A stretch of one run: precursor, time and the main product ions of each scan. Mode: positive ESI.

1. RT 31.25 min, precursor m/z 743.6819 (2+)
401.352[108] 387.343[229] 386.340[227] 385.329[248] 384.327[149] 355.929[70] 257.558[65] 250.151[69] 203.951[66] 131.086[75] 123.951[69] 105.070[324] 105.063[62] 100.112[70] 81.787[60] 74.096[111] 59.061[999] 58.065[378]

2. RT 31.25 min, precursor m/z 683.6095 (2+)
647.635[901] 401.352[338] 386.342[45] 384.325[999] 383.390[388] 382.387[656] 381.383[285] 367.299[50] 366.363[103] 365.360[138] 355.299[104] 145.100[41] 131.085[147] 117.139[52] 117.070[120] 105.070[233] 101.115[103] 100.112[356]

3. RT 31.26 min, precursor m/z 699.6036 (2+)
663.580[165] 417.345[195] 401.353[446] 400.363[240] 400.316[112] 399.338[292] 384.326[999] 382.310[294] 355.298[192] 157.101[71] 155.085[61] 145.101[80] 143.085[87] 131.085[221] 122.097[176] 117.070[180] 105.070[768] 105.000[82]

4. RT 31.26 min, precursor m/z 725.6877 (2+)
718.340[52] 645.626[689] 500.462[44] 394.944[46] 381.384[999] 372.704[42] 364.357[133] 324.650[43] 121.504[43] 121.100[46] 117.138[71] 100.112[405] 99.865[36] 82.848[36] 78.778[41] 67.552[31]

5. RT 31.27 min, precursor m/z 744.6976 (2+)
667.610[73] 403.368[252] 401.353[298] 399.337[33] 387.344[31] 386.341[999] 384.325[655] 382.310[41] 355.298[82] 145.101[34] 131.086[81] 122.096[67] 117.070[95] 105.070[467] 60.081[137] 60.056[63] 59.061[98] 58.065[31]

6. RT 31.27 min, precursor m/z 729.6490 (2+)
693.628[67] 429.383[288] 412.357[660] 412.303[48] 403.370[129] 402.354[49] 401.352[408] 387.344[60] 386.341[389] 385.329[116] 384.325[999] 383.330[71] 355.299[109] 145.101[125] 131.085[234] 122.096[85] 117.070[219] 105.070[482]

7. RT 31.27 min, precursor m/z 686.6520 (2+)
668.619[44] 404.371[134] 403.367[110] 402.354[126] 401.352[89] 387.345[999] 386.341[842] 385.329[489] 384.325[328] 356.301[65] 355.300[63] 145.101[64] 132.089[43] 131.086[153] 122.096[99] 117.070[114] 106.073[145] 105.070[853]

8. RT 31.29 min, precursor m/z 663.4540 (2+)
645.631[186] 607.385[92] 551.326[315] 495.340[55] 495.266[999] 439.202[663] 383.395[32] 383.140[257] 381.383[592] 364.356[134] 327.078[52] 201.790[32] 147.116[30] 117.139[61] 100.112[377] 91.998[33] 57.070[90] 53.401[29]

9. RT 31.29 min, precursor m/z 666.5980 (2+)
648.647[689] 385.329[27] 384.402[614] 383.399[433] 382.387[632] 381.383[437] 367.375[151] 366.373[108] 365.361[128] 364.357[103] 118.142[29] 117.139[197] 105.070[29] 101.115[143] 100.112[999] 83.085[50]

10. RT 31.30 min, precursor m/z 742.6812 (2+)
698.026[83] 609.110[93] 403.367[301] 401.352[264] 386.341[999] 384.325[933] 355.298[91] 272.504[84] 215.182[108] 165.137[83] 143.843[82] 131.085[159] 128.977[90] 117.070[127] 105.070[515] 91.991[90] 74.096[217] 58.065[985]

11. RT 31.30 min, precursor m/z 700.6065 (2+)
418.353[107] 402.355[200] 401.357[206] 400.330[113] 399.339[147] 386.342[518] 385.329[539] 384.326[635] 383.311[109] 145.101[143] 143.016[170] 132.089[110] 131.085[197] 122.096[145] 117.070[249] 106.073[174] 105.070[999] 89.005[105]

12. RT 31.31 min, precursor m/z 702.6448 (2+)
666.599[165] 402.355[522] 401.352[358] 385.329[999] 384.326[831] 368.302[68] 358.310[94] 356.301[168] 355.300[121] 201.164[54] 173.132[45] 145.101[85] 131.085[247] 122.097[64] 118.073[49] 117.070[200] 106.073[58] 105.070[333]

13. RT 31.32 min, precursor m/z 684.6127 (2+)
648.637[519] 402.356[341] 401.352[240] 386.342[198] 385.329[999] 384.391[183] 384.325[843] 383.390[326] 382.386[338] 381.384[127] 356.303[151] 355.299[109] 145.101[143] 131.085[316] 117.070[224] 106.073[101] 105.070[557] 100.112[271]

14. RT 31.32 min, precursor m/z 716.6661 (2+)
667.615[108] 403.368[235] 401.352[279] 387.344[48] 386.341[999] 384.326[713] 375.335[63] 372.324[55] 367.300[39] 358.310[208] 355.299[71] 229.194[33] 187.148[34] 145.101[46] 131.085[151] 122.096[89] 117.070[90] 105.070[624]

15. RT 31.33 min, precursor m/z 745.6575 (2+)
665.597[177] 404.369[87] 403.367[89] 402.356[108] 401.352[594] 387.345[373] 386.341[331] 385.328[271] 384.326[999] 367.299[55] 355.300[122] 145.101[58] 131.085[130] 122.096[66] 117.070[112] 106.073[54] 105.070[360] 60.081[81]

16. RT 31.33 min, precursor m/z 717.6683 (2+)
663.580[126] 417.346[266] 402.355[108] 401.352[340] 400.320[171] 399.335[245] 387.345[409] 386.342[285] 385.329[199] 384.326[954] 382.309[205] 372.327[208] 355.298[179] 145.101[117] 131.085[246] 122.096[180] 117.070[186] 105.070[999]

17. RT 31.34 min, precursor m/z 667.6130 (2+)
649.650[408] 386.341[999] 385.404[186] 384.401[279] 384.326[464] 383.393[262] 382.387[251] 381.383[147] 367.373[91] 366.365[64] 355.298[65] 131.085[189] 122.096[97] 117.139[89] 117.070[151] 105.070[876] 101.115[136] 100.112[477]

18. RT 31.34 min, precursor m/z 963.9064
645.629[754] 381.383[999] 364.356[215] 117.138[49] 100.112[360]

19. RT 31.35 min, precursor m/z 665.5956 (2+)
647.644[466] 384.325[21] 383.399[909] 381.383[970] 366.373[197] 364.356[205] 117.139[231] 117.070[20] 100.112[999] 95.085[28] 83.086[54] 55.054[22]

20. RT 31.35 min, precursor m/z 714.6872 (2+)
432.403[70] 415.375[418] 414.372[332] 403.366[179] 402.354[75] 401.351[81] 386.341[999] 385.329[221] 384.325[220] 358.312[47] 131.085[116] 122.096[119] 121.101[40] 117.070[96] 106.073[115] 105.070[996] 74.096[46] 58.065[56]

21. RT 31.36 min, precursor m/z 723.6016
723.600[999] 646.936[13] 551.329[13] 495.267[19] 316.277[12] 311.815[12] 297.881[11] 267.816[12] 140.018[10] 135.843[11] 122.867[11] 59.060[27] 59.049[15]

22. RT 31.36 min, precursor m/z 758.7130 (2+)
642.041[29] 505.592[30] 431.401[45] 414.372[303] 412.357[34] 403.365[27] 401.353[189] 386.341[93] 384.326[447] 355.299[48] 201.163[28] 131.085[59] 122.096[44] 117.070[42] 105.070[207] 74.096[999] 59.049[23] 58.065[85]

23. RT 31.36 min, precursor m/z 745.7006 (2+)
668.611[55] 665.595[162] 404.371[126] 403.366[81] 402.356[150] 401.353[617] 387.344[430] 386.341[363] 385.328[267] 384.326[999] 367.298[66] 355.301[107] 131.085[146] 122.096[75] 117.070[105] 105.070[388] 60.081[92] 60.056[50]

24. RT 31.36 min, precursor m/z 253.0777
211.031[96] 168.984[766] 150.973[49] 132.963[283] 126.937[270] 108.926[999]

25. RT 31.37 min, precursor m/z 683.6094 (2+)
647.635[791] 401.352[329] 384.325[999] 383.390[557] 382.387[882] 381.384[389] 366.362[146] 365.360[205] 364.356[133] 355.298[156] 145.101[115] 131.085[279] 122.096[65] 117.138[148] 117.070[244] 105.070[408] 101.115[193] 100.112[613]

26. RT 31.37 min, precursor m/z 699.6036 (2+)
681.595[84] 663.581[97] 417.345[189] 401.352[400] 400.364[214] 400.318[120] 399.337[304] 386.340[69] 384.326[999] 382.311[293] 355.299[176] 143.085[70] 131.085[240] 122.096[176] 117.070[135] 105.070[774] 100.112[71] 95.085[75]

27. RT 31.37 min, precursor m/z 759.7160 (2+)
699.305[38] 489.594[43] 432.405[38] 422.243[37] 415.374[122] 414.369[110] 402.356[105] 401.352[86] 386.341[40] 385.326[163] 384.324[144] 117.091[34] 117.070[40] 105.070[115] 94.139[40] 74.096[709] 59.061[999] 58.065[80]

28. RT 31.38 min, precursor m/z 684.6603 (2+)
648.638[386] 402.354[339] 401.353[231] 386.341[220] 385.329[999] 384.392[111] 384.326[782] 383.390[374] 382.387[288] 381.383[124] 356.301[166] 355.299[112] 145.101[132] 131.085[333] 117.070[290] 105.070[671] 101.115[128] 100.112[313]

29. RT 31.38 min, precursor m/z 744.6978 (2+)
667.611[90] 417.348[39] 403.369[214] 401.352[370] 399.337[41] 386.341[999] 384.325[698] 384.275[33] 382.312[46] 355.300[91] 145.101[42] 131.085[103] 122.096[77] 117.070[74] 105.070[435] 60.081[157] 60.056[100] 59.061[84]

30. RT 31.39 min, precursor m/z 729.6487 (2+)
693.621[71] 429.383[300] 412.357[670] 403.367[123] 402.356[70] 401.352[428] 387.343[50] 386.341[520] 385.329[119] 384.325[999] 383.331[93] 355.298[124] 201.164[66] 145.101[121] 131.085[309] 122.096[82] 117.070[208] 105.070[544]

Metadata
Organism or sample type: Homo sapiens
Instrument: Thermo Q Exactive Orbitrap
Method: reversed phase C30, positive mode
Strain: A549
Treatment: 13C3 serine tracer
Genotype: wild type
Material: lung cancer cells
Time: 24 hours
Dataset: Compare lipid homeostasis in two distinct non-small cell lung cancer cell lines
